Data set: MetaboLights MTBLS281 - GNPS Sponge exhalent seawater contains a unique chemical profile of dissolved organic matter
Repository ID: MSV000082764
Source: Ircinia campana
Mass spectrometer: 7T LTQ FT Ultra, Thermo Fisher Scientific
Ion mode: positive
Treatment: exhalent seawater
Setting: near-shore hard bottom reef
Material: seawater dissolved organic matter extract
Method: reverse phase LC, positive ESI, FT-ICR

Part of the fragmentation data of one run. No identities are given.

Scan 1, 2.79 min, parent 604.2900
587.1397 [15.1] 586.1630 [50.7]
569.0614 [6.2] 568.1336 [10.5]
560.2167 [12.6] 403.1939 [100.0]

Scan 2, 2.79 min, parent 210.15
193.0152 [13.7] 192.0634 [100.0]
182.0397 [15.7] 168.0402 [16.3]
166.9531 [6.5] 166.0094 [11.5]
165.0945 [6.5] 164.0018 [25.2]
153.9655 [5.8] 152.0192 [4.7]
151.1146 [10.9] 150.0295 [31.3]
148.0965 [5.4] 124.0355 [4.7]

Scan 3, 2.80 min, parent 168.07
151.0111 [27.2] 149.9581 [42.8]
139.9636 [9.8] 137.9343 [6.0]
125.9801 [100.0] 124.0186 [5.7]
122.0293 [4.6] 111.9624 [5.4]
98.0871 [4.4]

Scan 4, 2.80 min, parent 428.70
412.1434 [6.8] 411.1137 [78.9]
410.0848 [100.0] 398.0463 [10.5]
393.0386 [15.5] 392.1152 [14.0]
385.1368 [9.3] 384.1189 [16.7]
383.0951 [10.8] 382.0440 [12.0]
368.1883 [6.1] 364.1385 [5.8]
282.1405 [5.2] 268.1139 [31.2]

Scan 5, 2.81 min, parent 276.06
259.0938 [17.4] 258.0618 [100.0]
257.1651 [25.4] 248.1280 [13.1]
247.1242 [11.0] 240.0447 [7.3]
232.1212 [23.3] 231.0972 [8.6]
230.1889 [29.5] 229.1721 [6.9]
216.0421 [19.5] 215.1709 [7.8]
214.1818 [11.8] 212.2015 [7.8]

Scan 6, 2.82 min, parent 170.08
152.9460 [12.5] 152.0131 [100.0]
141.9666 [16.2] 138.0447 [5.8]
128.0011 [79.8] 126.0275 [6.3]
123.9943 [18.6] 112.1271 [6.0]
110.9314 [8.4] 109.9075 [22.4]
98.0629 [6.1]

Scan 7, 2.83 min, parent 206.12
197.1966 [5.2] 189.0835 [8.8]
188.0750 [100.0] 178.0586 [21.2]
164.0906 [11.5] 163.0382 [5.5]
162.0007 [7.6] 160.0421 [24.8]
150.0319 [4.9] 147.1207 [6.2]
146.0898 [4.4]

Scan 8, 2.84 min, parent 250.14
233.0439 [16.6] 232.1030 [100.0]
222.0625 [16.0] 208.0912 [4.4]
206.0552 [15.1] 205.0761 [4.5]
204.0471 [14.5] 201.0409 [16.8]
191.1266 [5.7] 190.0278 [8.5]
174.1659 [14.5] 145.0557 [4.7]

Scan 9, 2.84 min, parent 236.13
221.1636 [7.7] 219.0446 [19.0]
218.0862 [100.0] 208.0264 [10.2]
204.1315 [8.4] 200.0248 [4.6]
194.0184 [5.6] 192.1058 [14.6]
191.0099 [6.9] 190.0457 [19.4]
179.9810 [7.0] 178.2022 [4.2]
176.0759 [12.0] 174.0986 [6.9]

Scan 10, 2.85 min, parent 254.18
254.1767 [84.4] 245.2434 [7.7]
237.0736 [23.2] 236.1287 [100.0]
226.1133 [5.3] 218.0605 [5.6]
212.1813 [5.6] 210.1795 [13.1]
209.1051 [7.2] 208.1093 [28.5]
194.1473 [16.3] 192.0894 [7.0]
190.2321 [6.0] 112.0114 [5.4]

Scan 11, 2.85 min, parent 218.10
200.8320 [14.8] 200.0280 [100.0]
190.1789 [26.6] 187.0568 [14.9]
186.0166 [47.4] 182.0196 [12.8]
176.0031 [12.3] 174.1299 [11.4]
171.9488 [13.8] 167.9212 [57.0]
157.9561 [15.8] 138.0418 [11.5]
128.1466 [14.6] 125.9419 [11.9]

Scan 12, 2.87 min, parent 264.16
247.0154 [19.5] 246.1075 [100.0]
236.0510 [14.0] 228.0984 [11.9]
220.0682 [30.8] 219.1062 [10.0]
218.0264 [31.3] 205.0746 [9.5]
203.9264 [11.2] 201.9850 [13.2]
200.0679 [7.6] 190.0095 [7.7]
162.0369 [15.7] 134.1750 [8.9]

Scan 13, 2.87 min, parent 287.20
270.1143 [17.6] 269.1101 [100.0]
259.1523 [6.3] 251.0790 [14.0]
243.1077 [8.6] 242.0336 [5.8]
241.0112 [10.2] 233.2799 [5.7]
227.0309 [9.2] 226.0701 [6.4]
212.1134 [7.4] 144.0035 [6.2]
126.0255 [16.7] 124.9650 [6.2]

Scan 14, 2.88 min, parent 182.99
166.0527 [19.1] 165.0260 [60.4]
164.1345 [13.5] 155.0472 [14.1]
141.8660 [100.0] 140.9395 [14.0]
140.1292 [5.7] 138.9466 [5.8]
138.1372 [6.1] 137.0016 [11.8]
124.0665 [7.0] 122.9772 [7.1]
112.8937 [5.2] 98.9991 [4.8]

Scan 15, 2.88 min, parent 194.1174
176.9645 [26.5] 176.0239 [100.0]
166.2001 [29.8] 152.8488 [21.0]
151.9891 [29.2] 150.9871 [8.5]
150.0016 [11.2] 148.9467 [16.8]
148.0515 [14.2] 138.0831 [8.6]
135.0498 [12.4] 124.0326 [6.9]
101.0908 [19.1] 93.9263 [78.6]

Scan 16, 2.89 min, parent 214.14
197.0853 [13.6] 196.0184 [100.0]
185.9289 [9.3] 181.9361 [11.1]
178.0434 [9.4] 169.0286 [7.8]
168.1343 [18.7] 157.9430 [10.5]
154.1962 [12.1] 128.0187 [9.2]
112.0092 [19.2] 111.0411 [7.4]
110.0934 [17.2] 99.0695 [10.4]

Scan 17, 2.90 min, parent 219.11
202.0784 [53.3] 201.0120 [100.0]
191.0201 [22.9] 190.0387 [7.2]
186.9632 [10.3] 177.0215 [32.1]
175.0581 [10.4] 173.9649 [18.6]
173.0431 [31.3] 163.0712 [8.3]
160.0079 [6.1] 159.0707 [14.1]
134.9713 [7.8] 131.8649 [13.1]

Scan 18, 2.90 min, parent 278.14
269.0192 [5.2] 260.9974 [24.1]
260.1112 [100.0] 250.1290 [8.7]
242.0190 [6.6] 236.1416 [8.3]
235.0189 [5.1] 234.1128 [20.3]
233.0782 [5.9] 232.0664 [19.0]
220.1142 [5.0] 219.0265 [5.3]
218.0274 [14.7] 216.0517 [10.7]

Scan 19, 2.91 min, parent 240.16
231.1546 [5.5] 223.0712 [13.6]
222.0689 [100.0] 212.1414 [12.3]
208.0593 [5.6] 204.1100 [8.7]
198.1340 [5.3] 196.0909 [12.5]
195.1600 [7.8] 194.0733 [23.0]
180.0401 [16.5] 178.0560 [6.8]
171.9220 [7.9] 166.1116 [5.8]

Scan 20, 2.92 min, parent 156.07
139.0042 [13.0] 137.9133 [70.2]
127.9896 [26.1] 124.1070 [9.1]
113.9378 [100.0] 109.9739 [22.6]
97.9640 [5.3] 95.9311 [6.7]

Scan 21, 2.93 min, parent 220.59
203.9435 [12.1] 203.0256 [100.0]
201.9845 [64.6] 193.0637 [14.6]
191.9951 [20.7] 184.1797 [5.3]
179.1419 [11.3] 178.0564 [12.9]
177.0771 [15.1] 176.0678 [13.6]
174.9528 [13.4] 174.0343 [12.5]
160.8513 [6.0] 145.8549 [5.6]

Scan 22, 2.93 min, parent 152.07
134.9399 [22.0] 133.9526 [91.0]
125.0304 [13.8] 123.9569 [38.8]
112.0440 [6.5] 111.0247 [18.3]
109.9600 [100.0] 109.0113 [7.3]
82.9985 [23.9]

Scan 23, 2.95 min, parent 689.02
679.1782 [6.4] 672.0751 [7.3]
671.2411 [55.2] 670.2682 [100.0]
669.6711 [13.7] 668.3101 [6.3]
652.1569 [8.3] 645.2643 [16.9]
644.3363 [13.9] 627.3090 [6.3]
626.2270 [12.3] 624.4864 [6.7]
609.4383 [8.9] 249.9319 [6.7]

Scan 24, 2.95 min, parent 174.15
156.9668 [7.3] 156.0497 [100.0]
141.9857 [7.5] 131.9874 [6.1]
115.9719 [4.2] 113.9647 [7.4]
98.0343 [5.7] 59.9529 [10.2]

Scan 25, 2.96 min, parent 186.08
176.9894 [5.4] 169.0363 [8.7]
167.9936 [100.0] 158.1129 [6.6]
151.0601 [4.1] 143.9918 [19.9]
141.9630 [8.8] 139.9913 [14.5]
137.9854 [5.1] 126.9707 [5.8]
125.9366 [20.8] 124.1282 [4.5]

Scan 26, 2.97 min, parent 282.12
282.1219 [11.0] 265.0444 [8.4]
264.1173 [59.0] 263.1129 [10.1]
246.0410 [6.8] 238.0749 [9.7]
236.0110 [9.9] 222.0203 [9.4]
220.0986 [5.3] 135.9312 [100.0]

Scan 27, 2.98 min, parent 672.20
655.0877 [6.2] 654.1162 [100.0]
653.2518 [49.2] 637.1681 [9.5]
636.1394 [36.1] 628.1646 [36.0]
612.0734 [6.5] 610.1047 [33.7]
569.0637 [7.3] 568.1514 [7.8]
535.9479 [9.6] 509.5208 [7.3]
499.7392 [7.4] 488.0034 [8.1]

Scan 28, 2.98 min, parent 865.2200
848.3130 [23.5] 847.3138 [71.5]
846.7404 [100.0] 829.0859 [20.2]
821.4118 [19.3] 820.3432 [20.9]
804.1715 [40.4] 803.2111 [18.4]
722.4720 [15.1] 451.0197 [11.6]
445.6974 [21.8] 444.1977 [17.7]
434.9840 [12.0] 271.0048 [15.0]

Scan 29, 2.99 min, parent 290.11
273.1471 [13.5] 272.0342 [100.0]
271.1404 [10.1] 262.0042 [6.6]
246.1254 [10.6] 245.0807 [6.3]
244.1496 [7.8] 216.0423 [5.5]
201.0971 [4.8]

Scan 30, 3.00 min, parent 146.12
137.1475 [5.2] 129.0083 [31.3]
127.9977 [99.4] 117.9624 [8.9]
114.0794 [5.3] 103.9872 [5.9]
102.0235 [6.4] 100.0350 [100.0]
85.9865 [54.0]

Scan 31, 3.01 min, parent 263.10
246.1126 [56.3] 245.0920 [100.0]
244.1596 [31.0] 235.1187 [14.4]
221.0674 [9.6] 219.0776 [27.2]
218.0598 [25.7] 217.0894 [19.9]
204.0332 [12.5] 203.1097 [12.5]
201.0720 [11.0] 176.1257 [15.5]
147.9768 [39.8] 146.9842 [18.2]

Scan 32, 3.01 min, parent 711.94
702.5091 [13.4] 694.0612 [100.0]
693.0292 [89.9] 691.8179 [12.4]
675.8988 [19.8] 675.0050 [28.3]
668.4547 [25.4] 667.1325 [21.2]
666.2123 [19.4] 622.6505 [16.0]
504.3303 [12.0] 443.4099 [11.0]
395.7300 [12.0] 346.1348 [10.4]

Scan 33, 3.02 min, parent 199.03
182.0957 [16.2] 181.0361 [100.0]
180.0799 [14.9] 171.1041 [12.5]
163.0660 [12.6] 157.9017 [22.2]
157.0597 [13.6] 153.0592 [18.7]
138.9986 [50.4] 107.0958 [15.8]
96.9735 [19.3] 94.9513 [18.6]
92.9378 [11.0] 83.0459 [19.3]

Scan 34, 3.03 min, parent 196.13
187.1451 [6.3] 179.0061 [31.7]
178.0139 [100.0] 168.0296 [21.5]
161.1169 [5.3] 154.0405 [29.6]
152.1601 [12.5] 151.0089 [99.8]
150.0105 [22.0] 140.0676 [7.6]
135.9587 [10.3] 126.0188 [4.1]
122.0839 [8.4] 109.9836 [4.3]

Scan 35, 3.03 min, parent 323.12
306.1335 [26.1] 305.0639 [100.0]
304.2000 [10.1] 295.0588 [5.4]
287.0580 [9.4] 280.2056 [5.3]
279.0136 [15.8] 278.0998 [5.1]
277.1644 [13.3] 262.0750 [7.5]
261.1023 [9.8]

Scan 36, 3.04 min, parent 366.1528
349.0753 [45.4] 348.0634 [100.0]
347.1620 [26.9] 338.1892 [5.0]
331.0052 [6.8] 330.1299 [16.3]
323.1764 [5.1] 322.1007 [16.2]
321.0945 [13.3] 320.1025 [19.9]
319.0149 [5.9] 306.1023 [8.7]
304.0772 [9.6] 303.0821 [6.9]

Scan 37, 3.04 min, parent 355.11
346.0644 [4.1] 338.0348 [20.3]
337.0785 [100.0] 336.1610 [17.4]
327.1922 [5.2] 318.9979 [11.3]
311.1599 [10.6] 310.1424 [7.9]
309.1161 [14.8] 296.2083 [4.3]
295.0303 [8.4] 294.1668 [4.7]
293.0509 [5.3]

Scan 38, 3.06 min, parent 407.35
390.1039 [70.0] 389.0898 [100.0]
380.2228 [6.4] 372.1855 [7.4]
371.0162 [9.6] 364.0779 [10.9]
363.1428 [21.9] 362.1151 [12.3]
361.1621 [14.2] 348.2191 [8.0]
347.1349 [5.3] 346.2690 [6.1]
345.1675 [9.1] 327.2324 [7.2]

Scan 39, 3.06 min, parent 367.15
350.1217 [31.1] 349.0492 [100.0]
348.1346 [29.5] 331.9890 [4.9]
331.0663 [14.9] 323.1095 [13.5]
322.0613 [14.0] 321.1048 [15.9]
320.1165 [6.2] 306.0918 [7.1]
305.0446 [8.0] 271.1224 [5.3]
247.0677 [21.8] 229.0616 [17.2]

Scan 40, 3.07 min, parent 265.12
248.0892 [18.8] 247.0570 [100.0]
242.9049 [4.2] 237.1101 [8.5]
229.1207 [8.8] 221.0541 [16.8]
220.0017 [7.4] 219.1037 [21.8]
205.1154 [9.2] 203.0515 [7.6]

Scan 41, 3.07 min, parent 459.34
450.1529 [5.4] 443.0944 [4.6]
442.0892 [65.0] 441.0948 [100.0]
424.0529 [10.1] 423.0470 [12.5]
416.2419 [4.8] 415.1470 [22.1]
414.1454 [8.9] 413.2221 [6.8]
397.9622 [5.8] 397.0537 [6.3]
379.3018 [4.5]

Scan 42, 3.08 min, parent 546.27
538.0507 [14.4] 537.3834 [80.0]
529.0537 [77.5] 528.1906 [100.0]
524.3137 [16.9] 515.5146 [11.5]
511.0488 [19.7] 510.1305 [16.1]
502.2143 [18.7] 501.2812 [13.6]
432.2753 [13.1] 426.2345 [13.5]
417.6831 [12.1] 327.1814 [14.7]

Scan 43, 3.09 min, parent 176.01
167.0599 [9.6] 159.0009 [29.9]
157.9677 [100.0] 157.0553 [16.6]
148.0640 [26.9] 147.1794 [4.5]
144.9356 [6.9] 143.9676 [24.6]
132.1133 [8.0] 131.0216 [4.8]
129.9659 [49.4] 117.0679 [5.0]
113.9988 [12.8] 101.9826 [7.6]

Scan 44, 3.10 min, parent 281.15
264.0870 [17.9] 263.0605 [100.0]
262.2562 [6.8] 253.0186 [5.4]
245.0615 [4.4] 237.0299 [15.1]
236.0620 [4.1] 235.1055 [11.2]
222.1706 [4.1] 219.0961 [5.4]

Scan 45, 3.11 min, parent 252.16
235.0773 [15.0] 234.0883 [100.0]
224.0219 [10.9] 222.0168 [4.5]
216.0517 [6.4] 209.9922 [5.7]
208.1232 [20.5] 206.1429 [15.1]
193.0399 [5.5] 192.1225 [10.2]
190.0915 [6.8] 188.0534 [9.9]
178.1452 [5.7] 138.1049 [8.7]

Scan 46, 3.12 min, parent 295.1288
278.0411 [12.1] 277.0460 [100.0]
276.1166 [15.5] 259.1039 [6.9]
251.1044 [15.3] 250.0756 [6.0]
249.0817 [8.8] 234.1090 [4.9]
233.1271 [6.6]

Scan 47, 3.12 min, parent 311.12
294.0004 [16.2] 293.0740 [100.0]
282.9900 [4.0] 275.1104 [12.3]
267.1635 [9.0] 266.1044 [4.6]
265.1256 [11.8] 251.0995 [6.7]
249.1033 [7.5]

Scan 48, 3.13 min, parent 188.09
188.0923 [19.9] 179.1062 [8.2]
170.9888 [13.8] 169.9693 [100.0]
160.0664 [13.8] 155.9877 [10.1]
145.9961 [11.9] 143.9886 [5.4]
141.9001 [18.9] 131.9926 [4.9]
128.9835 [7.8] 128.0442 [15.1]
125.9991 [13.5] 123.9654 [5.4]

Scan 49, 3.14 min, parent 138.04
123.0778 [4.2] 121.0301 [36.8]
120.0579 [35.5] 110.9981 [15.4]
109.9940 [35.0] 96.9618 [18.4]
95.9856 [100.0] 95.0102 [5.1]
81.9691 [5.4] 68.9487 [4.4]
66.9884 [6.5]

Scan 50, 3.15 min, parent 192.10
177.0719 [4.6] 175.0150 [20.4]
174.0495 [100.0] 164.0493 [15.6]
160.0598 [15.8] 156.0254 [10.3]
151.0396 [8.8] 150.0067 [12.4]
149.0611 [7.4] 147.9313 [8.5]
147.1124 [6.3] 146.0297 [6.9]
131.9978 [4.9] 119.0381 [6.8]

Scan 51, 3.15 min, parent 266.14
266.1437 [25.2] 249.1487 [14.2]
248.1089 [100.0] 238.1372 [7.0]
230.1766 [5.6] 222.1081 [12.2]
220.1009 [17.8] 207.1000 [4.5]
206.0688 [6.2] 204.0768 [5.5]
202.0679 [4.4] 193.9844 [10.8]
166.0581 [4.2]

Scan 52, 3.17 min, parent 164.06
146.9617 [11.9] 145.9917 [6.4]
136.0100 [4.1] 121.8598 [100.0]

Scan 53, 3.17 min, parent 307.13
290.1290 [30.2] 289.1089 [100.0]
288.1411 [25.9] 271.1566 [12.2]
264.1531 [6.4] 263.0757 [17.5]
262.1515 [10.9] 261.1115 [14.9]
260.1573 [6.1] 247.2041 [8.9]
246.1168 [8.6] 245.1240 [13.8]
178.0940 [8.2] 151.9426 [6.3]

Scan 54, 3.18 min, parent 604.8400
595.5577 [15.9] 588.0729 [12.9]
587.1370 [100.0] 586.1499 [99.9]
582.2232 [8.3] 569.8804 [7.7]
569.2308 [15.4] 568.0363 [12.7]
561.1036 [9.4] 560.1658 [23.9]
559.1931 [9.8] 543.9659 [10.7]
543.2525 [14.5] 540.0808 [9.9]

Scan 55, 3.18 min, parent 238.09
238.0931 [38.1] 221.0956 [6.5]
220.0593 [100.0] 210.0201 [5.0]
196.1759 [4.4] 194.0518 [5.5]
192.0922 [6.4] 187.1683 [6.6]
178.0513 [5.8] 176.0605 [31.0]
113.8998 [9.4]

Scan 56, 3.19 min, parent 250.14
232.9998 [9.5] 232.1388 [100.0]
206.1389 [10.5] 204.0441 [7.8]
201.0574 [14.9] 190.0511 [5.1]
168.9931 [16.0]

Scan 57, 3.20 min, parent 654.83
646.0195 [9.9] 638.1232 [17.0]
637.1509 [96.8] 636.1694 [100.0]
619.1959 [31.1] 618.0793 [15.0]
615.8261 [11.2] 611.2673 [17.0]
610.2797 [22.7] 608.0469 [11.2]
600.3488 [12.0] 574.2737 [10.0]
490.1622 [12.5] 476.1273 [14.6]

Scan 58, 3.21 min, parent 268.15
251.0556 [25.3] 250.0968 [100.0]
240.0340 [7.0] 232.1399 [12.7]
225.2009 [4.7] 224.0815 [14.9]
223.1312 [7.7] 222.0897 [22.7]
208.1347 [20.5] 206.1819 [4.8]
194.1932 [14.1]

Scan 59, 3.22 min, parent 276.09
266.7641 [7.0] 259.0167 [25.1]
258.0113 [100.0] 257.0922 [13.7]
247.9949 [12.7] 240.1554 [11.8]
234.0291 [9.1] 232.0533 [22.3]
231.1099 [13.8] 230.0259 [24.4]
217.1060 [9.6] 216.0492 [11.6]
214.0196 [10.9] 212.1429 [8.1]

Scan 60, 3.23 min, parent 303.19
286.0302 [44.4] 285.1341 [100.0]
275.1220 [10.5] 271.0621 [9.1]
268.1223 [9.6] 267.0351 [11.4]
260.1862 [10.5] 259.0455 [23.6]
258.0940 [15.6] 257.0810 [23.3]
244.2219 [14.3] 241.1118 [11.4]
148.0156 [15.8] 129.9465 [16.7]

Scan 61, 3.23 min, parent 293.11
276.1697 [24.8] 275.0266 [100.0]
274.1624 [26.5] 265.1123 [9.5]
257.0508 [8.7] 250.1909 [6.3]
249.1413 [16.6] 248.1014 [12.3]
247.1655 [19.2] 246.0211 [6.9]
233.9749 [9.1] 233.0628 [8.2]
231.9711 [10.4] 231.0270 [10.1]

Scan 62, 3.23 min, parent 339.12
322.0775 [18.8] 321.1107 [100.0]
320.2674 [9.2] 311.1154 [4.3]
303.1043 [10.2] 295.0939 [13.5]
294.1552 [6.5] 293.0868 [14.9]
280.1143 [4.2] 279.0467 [4.1]
278.1910 [4.9] 276.9801 [7.5]
275.1125 [4.1]

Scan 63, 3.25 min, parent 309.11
292.0645 [20.2] 291.0994 [100.0]
290.1833 [48.3] 273.0514 [8.6]
265.1265 [17.6] 264.1743 [9.1]
263.1173 [16.5] 262.1187 [6.9]
250.1023 [4.7] 249.1626 [8.5]
248.0603 [7.3] 247.1521 [7.9]
246.1944 [4.9] 137.0921 [5.2]

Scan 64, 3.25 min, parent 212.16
203.1245 [6.7] 195.0174 [22.6]
194.0628 [100.0] 184.0513 [15.5]
180.1221 [7.4] 177.0054 [5.8]
169.9992 [5.8] 168.0308 [4.7]
167.0810 [5.3] 166.0036 [15.9]
151.9990 [6.0] 126.0161 [4.6]
109.9045 [8.7] 83.9268 [9.6]

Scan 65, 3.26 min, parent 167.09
149.9974 [9.1] 149.0603 [11.4]
125.9813 [4.5] 125.0070 [9.6]
120.9633 [100.0] 120.0279 [13.6]
110.9633 [18.1]

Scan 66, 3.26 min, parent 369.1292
352.0569 [20.3] 351.0734 [100.0]
350.0718 [27.5] 334.1122 [5.3]
333.0241 [13.0] 332.1241 [4.9]
325.0724 [8.5] 324.0984 [7.6]
323.0536 [9.7] 322.0943 [5.9]
308.1559 [6.0] 307.0840 [4.9]

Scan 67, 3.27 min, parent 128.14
110.9657 [94.8] 110.0349 [18.2]
100.9323 [10.7] 86.8985 [4.7]
85.9828 [6.6] 82.9203 [100.0]
71.9508 [12.9]

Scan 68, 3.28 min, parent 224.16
207.0510 [17.9] 206.0369 [100.0]
205.0783 [7.2] 196.0732 [6.3]
183.0978 [5.3] 180.0425 [12.4]
179.1772 [4.6] 178.0636 [13.4]
164.9375 [7.3] 164.0384 [5.1]
150.0788 [5.7]

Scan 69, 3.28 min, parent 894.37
876.0652 [100.0] 871.8470 [31.0]
850.2299 [53.5] 845.5972 [23.3]
832.3531 [57.8] 814.3351 [31.7]
805.2991 [25.0] 801.8109 [17.7]
716.3188 [19.6] 693.4457 [23.1]
610.0365 [46.5] 553.4833 [27.2]
502.2462 [17.5] 456.0457 [39.7]

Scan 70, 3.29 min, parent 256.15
247.2253 [5.5] 239.0176 [24.8]
238.0912 [100.0] 237.1254 [14.2]
228.2847 [5.0] 225.0146 [6.8]
220.1050 [11.6] 214.0812 [6.0]
212.1398 [64.7] 211.1382 [10.0]
210.0461 [34.6] 209.0988 [9.6]
196.1866 [14.6] 182.1647 [6.0]

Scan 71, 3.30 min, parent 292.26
275.0601 [10.8] 274.0466 [27.2]
248.0388 [7.6] 247.1084 [4.4]
246.0071 [4.7] 232.1182 [5.7]
129.0914 [85.2] 128.0563 [100.0]

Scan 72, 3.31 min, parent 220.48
203.9564 [15.0] 203.0238 [100.0]
201.9643 [62.1] 193.0912 [16.4]
192.1060 [14.1] 179.0736 [7.0]
178.0259 [14.8] 176.9839 [16.0]
176.1299 [21.5] 175.0014 [8.7]
174.0480 [13.2] 162.0844 [5.2]
160.9678 [6.5] 159.9354 [12.0]

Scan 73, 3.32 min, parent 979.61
961.1552 [100.0] 943.2529 [36.4]
891.4086 [19.6] 888.9160 [24.4]
858.9613 [32.0] 811.0693 [19.0]
747.4672 [43.9] 727.4028 [53.3]
695.9948 [37.6] 606.7692 [24.2]
567.4659 [40.6] 481.9706 [22.0]
369.4293 [20.8] 368.8995 [24.0]

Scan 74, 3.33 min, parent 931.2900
923.0339 [51.3] 913.2590 [82.3]
912.1168 [100.0] 896.3378 [25.2]
895.4055 [31.0] 884.7764 [73.5]
872.0813 [22.5] 858.4598 [62.4]
825.3259 [24.6] 757.1582 [33.1]
735.3787 [44.7] 673.1514 [63.4]
415.3252 [23.6] 373.2185 [25.5]

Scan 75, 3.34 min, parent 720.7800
704.2075 [9.9] 703.5975 [24.8]
703.0685 [56.2] 702.2142 [100.0]
684.0198 [28.8] 677.1679 [8.3]
676.3078 [30.8] 662.2665 [7.1]
658.4130 [13.6] 621.8044 [16.5]
577.2156 [9.1] 379.1139 [12.2]
299.3006 [6.3] 259.7819 [7.9]

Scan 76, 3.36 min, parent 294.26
277.1222 [24.1] 276.0717 [56.4]
258.1205 [4.1] 250.0910 [5.7]
249.0690 [6.2] 248.1254 [7.7]
232.0140 [4.6] 204.2512 [4.1]
201.1350 [6.9] 129.0068 [87.7]
128.0352 [100.0]

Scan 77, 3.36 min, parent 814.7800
797.1895 [53.5] 796.0416 [100.0]
792.8043 [12.5] 778.3657 [18.3]
770.6362 [22.7] 765.2219 [19.5]
752.0612 [8.8] 720.4003 [8.5]
715.3751 [9.6] 699.8721 [13.6]
680.1715 [7.8] 642.4830 [11.5]
440.4323 [8.9] 265.1612 [12.2]

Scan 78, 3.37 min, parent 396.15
379.1431 [20.6] 378.0890 [100.0]
368.1032 [4.2] 360.1657 [9.3]
352.1390 [15.9] 351.1093 [6.5]
350.0691 [12.2] 336.0945 [5.4]
334.1294 [4.8]

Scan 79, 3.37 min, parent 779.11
761.2162 [100.0] 760.6843 [39.2]
760.0995 [38.0] 756.4904 [27.5]
743.4109 [46.2] 740.6406 [40.0]
735.4029 [31.7] 734.3110 [58.5]
725.0767 [44.8] 699.2319 [28.6]
675.2698 [32.5] 492.3770 [29.7]
330.2378 [45.3] 315.2359 [28.6]

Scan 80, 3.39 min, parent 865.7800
847.9262 [29.3] 847.1702 [100.0]
830.0646 [21.6] 829.0504 [20.5]
821.1862 [48.9] 820.3013 [16.2]
793.8361 [12.7] 793.1511 [17.0]
738.4004 [13.8] 668.6043 [23.7]
653.2189 [29.6] 640.2951 [16.9]
474.1202 [13.5] 396.9212 [16.1]

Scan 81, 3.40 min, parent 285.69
269.1992 [8.6] 268.1030 [92.4]
267.0802 [100.0] 257.0506 [12.9]
254.1427 [7.4] 250.0765 [11.7]
249.0649 [10.1] 242.1781 [10.5]
241.0094 [18.8] 240.0639 [24.1]
239.0865 [20.4] 226.0540 [18.5]
225.0592 [6.2] 222.0102 [6.6]

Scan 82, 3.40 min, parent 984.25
966.4943 [58.7] 965.9816 [33.1]
965.2289 [100.0] 939.3878 [29.6]
926.7297 [92.5] 922.2839 [19.1]
919.9460 [98.4] 820.0468 [18.3]
758.2335 [53.5] 548.1852 [48.5]
518.2010 [25.7] 503.2884 [23.8]
398.1568 [28.2] 316.1997 [22.5]

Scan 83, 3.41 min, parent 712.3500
703.1841 [29.2] 695.1487 [74.3]
694.1337 [100.0] 673.0353 [21.6]
669.2026 [13.3] 668.2856 [33.2]
667.0861 [20.0] 666.0737 [16.9]
650.0736 [16.5] 635.1002 [11.8]
603.0762 [12.9] 586.2595 [15.0]
504.2729 [13.4] 499.1623 [10.7]

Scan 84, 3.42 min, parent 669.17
659.7557 [18.2] 652.0634 [13.6]
651.1319 [100.0] 650.0489 [20.7]
639.5221 [8.4] 633.9771 [12.9]
633.0256 [11.6] 632.3960 [10.2]
625.2765 [14.8] 624.1630 [8.8]
597.2422 [6.8] 589.0585 [6.3]
421.1606 [6.9] 373.2572 [8.6]

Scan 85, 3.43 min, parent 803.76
787.1406 [27.3] 786.0443 [74.1]
785.0999 [100.0] 779.3141 [11.9]
760.0264 [10.1] 759.3716 [70.4]
742.0073 [9.4] 726.3483 [9.6]
697.2027 [11.4] 628.3454 [8.4]
625.6274 [26.2] 524.1700 [10.3]
444.9948 [16.2] 393.1352 [9.1]

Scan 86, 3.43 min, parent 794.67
777.4257 [15.4] 776.0505 [100.0]
758.0474 [23.4] 751.3073 [10.4]
750.2600 [10.5] 748.4449 [10.7]
732.2503 [35.1] 676.3124 [10.0]
451.9788 [8.5] 448.8375 [11.3]
438.0684 [10.6] 247.2088 [8.9]
242.8275 [8.6] 232.0963 [12.0]

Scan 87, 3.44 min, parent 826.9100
814.9948 [31.9] 809.0555 [100.0]
808.0498 [28.3] 781.4008 [9.6]
764.8034 [16.5] 764.2574 [21.3]
722.1058 [9.2] 696.3633 [14.9]
671.8180 [8.4] 657.1787 [9.0]
543.1583 [11.0] 486.3930 [16.8]
473.0700 [10.6] 455.0895 [11.0]

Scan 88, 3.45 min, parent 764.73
748.2222 [32.5] 747.2665 [76.6]
746.1566 [100.0] 728.7738 [18.7]
728.2046 [32.6] 720.0282 [21.5]
710.4056 [15.0] 701.2287 [23.3]
692.1224 [16.8] 473.2722 [13.5]
380.1283 [12.6] 367.6903 [14.8]
285.0732 [12.9] 268.0604 [13.8]

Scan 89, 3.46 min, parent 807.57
790.1012 [24.4] 789.1650 [100.0]
776.5738 [9.6] 724.9763 [7.5]
711.2127 [8.4] 636.9579 [8.2]
617.3253 [8.9] 614.4224 [13.4]
605.5931 [8.2] 577.4796 [8.3]
538.5545 [14.4] 466.0613 [10.1]
421.8023 [8.6] 359.1774 [8.3]

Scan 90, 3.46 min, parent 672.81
656.1434 [11.7] 655.0424 [82.8]
654.1826 [100.0] 641.2556 [9.1]
636.9810 [41.8] 636.0835 [14.8]
629.4175 [9.1] 628.3118 [23.0]
611.1734 [5.7] 610.4011 [12.4]
593.1671 [10.7] 584.4441 [7.7]
575.2900 [6.8] 563.3199 [6.4]

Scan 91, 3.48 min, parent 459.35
449.3461 [4.1] 442.1443 [56.7]
441.0199 [100.0] 423.9634 [7.5]
423.0726 [26.5] 416.3081 [6.6]
415.1739 [11.5] 414.2121 [7.1]
413.2213 [7.8] 398.1706 [7.3]
397.2206 [4.7] 378.9899 [6.3]
